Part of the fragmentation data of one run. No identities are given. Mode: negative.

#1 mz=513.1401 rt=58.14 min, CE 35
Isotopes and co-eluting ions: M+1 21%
{"mzs": [349.191, 163.036, 469.211, 367.134, 325.286], "intensities": [10000, 4126, 3074, 2200, 547]}

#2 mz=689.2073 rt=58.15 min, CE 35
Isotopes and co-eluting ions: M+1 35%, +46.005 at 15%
{"mzs": [587.281, 588.267, 605.276], "intensities": [10000, 4087, 470]}

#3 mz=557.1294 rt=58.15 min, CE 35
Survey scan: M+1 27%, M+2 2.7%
{"mzs": [515.134, 527.175, 536.308, 540.533, 511.708, 517.399, 456.439], "intensities": [10000, 2338, 1613, 1345, 574, 529, 498]}

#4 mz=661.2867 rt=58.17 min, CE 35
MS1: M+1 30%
{"mzs": [630.351, 629.363, 644.404, 612.393, 611.312, 602.405, 643.300, 505.326, 601.319, 504.310], "intensities": [10000, 6206, 1036, 1033, 624, 594, 587, 549, 497, 491]}

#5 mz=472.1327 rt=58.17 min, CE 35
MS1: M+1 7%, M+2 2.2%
{"mzs": [307.155, 325.141, 163.002, 427.199, 308.218, 326.189, 428.231, 145.020, 164.033], "intensities": [10000, 6748, 6274, 2810, 1231, 865, 669, 485, 485]}

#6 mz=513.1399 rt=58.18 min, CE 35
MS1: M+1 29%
{"mzs": [349.161, 162.969, 469.358, 367.173], "intensities": [10000, 4534, 2795, 1313]}

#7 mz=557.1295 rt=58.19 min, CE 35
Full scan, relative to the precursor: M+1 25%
{"mzs": [515.311, 541.327, 540.634, 499.254, 514.233, 513.307, 355.134, 517.608, 275.241, 523.035], "intensities": [10000, 4604, 2844, 1968, 1866, 1787, 1736, 1599, 1404, 1069]}

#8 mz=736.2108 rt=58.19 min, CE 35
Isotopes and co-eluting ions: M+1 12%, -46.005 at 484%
{"mzs": [692.415, 714.348, 718.350, 648.210, 673.387, 702.398, 619.674, 649.416, 536.222, 726.503], "intensities": [10000, 5996, 2837, 2571, 2089, 1875, 1858, 1691, 1544, 1537]}

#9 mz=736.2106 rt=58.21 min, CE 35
{"mzs": [692.392, 691.492, 618.202, 717.807, 468.361, 561.412, 587.412, 718.423, 519.193, 269.258], "intensities": [10000, 9316, 5981, 5234, 5195, 4980, 4819, 4709, 4561, 4380]}

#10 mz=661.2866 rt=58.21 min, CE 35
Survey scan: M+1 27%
{"mzs": [631.378, 630.476, 645.308, 613.405, 603.284, 629.617], "intensities": [10000, 4338, 1317, 1199, 647, 564]}

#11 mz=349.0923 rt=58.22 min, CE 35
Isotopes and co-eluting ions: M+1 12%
{"mzs": [200.978, 144.969, 163.088], "intensities": [10000, 888, 512]}

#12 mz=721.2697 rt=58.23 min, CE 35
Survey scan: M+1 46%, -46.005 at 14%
{"mzs": [577.359, 619.317, 659.417], "intensities": [10000, 5654, 1276]}

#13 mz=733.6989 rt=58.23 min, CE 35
{"mzs": [689.240], "intensities": [10000]}

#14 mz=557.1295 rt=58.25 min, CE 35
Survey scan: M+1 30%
{"mzs": [513.171], "intensities": [10000]}

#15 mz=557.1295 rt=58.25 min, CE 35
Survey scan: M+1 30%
{"mzs": [514.322, 513.619, 535.761, 472.334, 349.384, 350.313], "intensities": [10000, 3484, 1880, 1203, 526, 431]}

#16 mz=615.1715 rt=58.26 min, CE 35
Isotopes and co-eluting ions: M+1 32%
{"mzs": [471.232, 469.310, 427.198, 513.156, 553.257, 307.203, 451.252, 509.284, 597.240, 325.187], "intensities": [10000, 3284, 2642, 1689, 1489, 1298, 1148, 648, 578, 496]}

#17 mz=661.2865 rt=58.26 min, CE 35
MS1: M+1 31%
{"mzs": [631.355, 630.534, 645.374, 613.413, 603.320, 629.646, 506.296], "intensities": [10000, 3696, 1201, 1064, 608, 521, 512]}

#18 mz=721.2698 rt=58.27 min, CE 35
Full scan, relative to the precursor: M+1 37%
{"mzs": [577.326, 619.316, 659.396], "intensities": [10000, 5010, 1365]}

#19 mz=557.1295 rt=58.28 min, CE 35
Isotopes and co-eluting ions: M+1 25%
{"mzs": [513.259, 471.181], "intensities": [10000, 419]}

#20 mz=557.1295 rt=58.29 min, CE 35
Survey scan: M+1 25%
{"mzs": [514.326, 513.616, 535.551, 526.208], "intensities": [10000, 3750, 1890, 532]}

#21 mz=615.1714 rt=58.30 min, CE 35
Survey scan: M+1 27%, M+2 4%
{"mzs": [471.232, 469.297, 427.247, 513.160, 553.241, 307.266, 451.212, 571.069, 349.159, 325.161], "intensities": [10000, 3381, 1779, 1620, 961, 812, 733, 657, 592, 562]}

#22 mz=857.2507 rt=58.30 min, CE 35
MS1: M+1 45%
{"mzs": [813.386, 812.210, 839.507, 838.538], "intensities": [10000, 1945, 511, 464]}

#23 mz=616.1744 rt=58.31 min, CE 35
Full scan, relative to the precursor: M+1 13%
{"mzs": [471.194, 472.237, 469.228, 427.152, 513.115, 470.274, 514.135, 451.267, 553.230, 428.333], "intensities": [10000, 5610, 3293, 2435, 1881, 1483, 1299, 1080, 991, 859]}

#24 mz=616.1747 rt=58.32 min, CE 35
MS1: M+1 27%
{"mzs": [471.223, 472.217, 469.211, 427.218, 513.202, 553.168, 470.481, 451.211, 307.124, 514.192], "intensities": [10000, 2749, 2380, 1907, 1462, 1227, 1175, 964, 862, 517]}

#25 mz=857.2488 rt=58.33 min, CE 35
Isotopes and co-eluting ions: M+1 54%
{"mzs": [813.403, 812.487, 839.302, 838.655], "intensities": [10000, 4487, 487, 400]}

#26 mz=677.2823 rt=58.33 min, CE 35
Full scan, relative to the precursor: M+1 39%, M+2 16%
{"mzs": [617.247, 645.280, 520.178, 659.288, 585.360, 339.299, 508.225, 633.354, 631.324, 627.305], "intensities": [10000, 8345, 5840, 5566, 5151, 2981, 2847, 1814, 1718, 1548]}

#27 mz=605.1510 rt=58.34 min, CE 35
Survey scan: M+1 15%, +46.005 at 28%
{"mzs": [269.135, 563.238, 473.308, 545.246, 311.114, 443.204], "intensities": [10000, 5713, 3179, 2362, 600, 507]}

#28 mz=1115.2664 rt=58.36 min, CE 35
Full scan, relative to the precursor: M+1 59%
{"mzs": [1027.220, 1070.890, 1029.067, 817.313, 985.415, 463.971], "intensities": [10000, 3098, 1276, 743, 599, 431]}

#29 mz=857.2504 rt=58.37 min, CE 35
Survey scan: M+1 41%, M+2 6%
{"mzs": [813.294, 814.402, 839.614], "intensities": [10000, 4180, 784]}

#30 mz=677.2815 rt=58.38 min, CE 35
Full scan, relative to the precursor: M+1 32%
{"mzs": [617.317, 520.329, 645.305, 659.365, 585.340, 339.341, 627.349, 631.247, 508.310, 488.283], "intensities": [10000, 5063, 4629, 4546, 3909, 1750, 1558, 1553, 1300, 1256]}

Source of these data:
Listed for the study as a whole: Petroselinum crispum, blank sample
MS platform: LTQ-FT (Thermo Fisher Scientific)
Sample: tissue: shoot; treatment: cultivation shelf grown; cultivar: Paramount; organism: Petroselinum crispum
Title: LC-MS analysis of parsley
Repository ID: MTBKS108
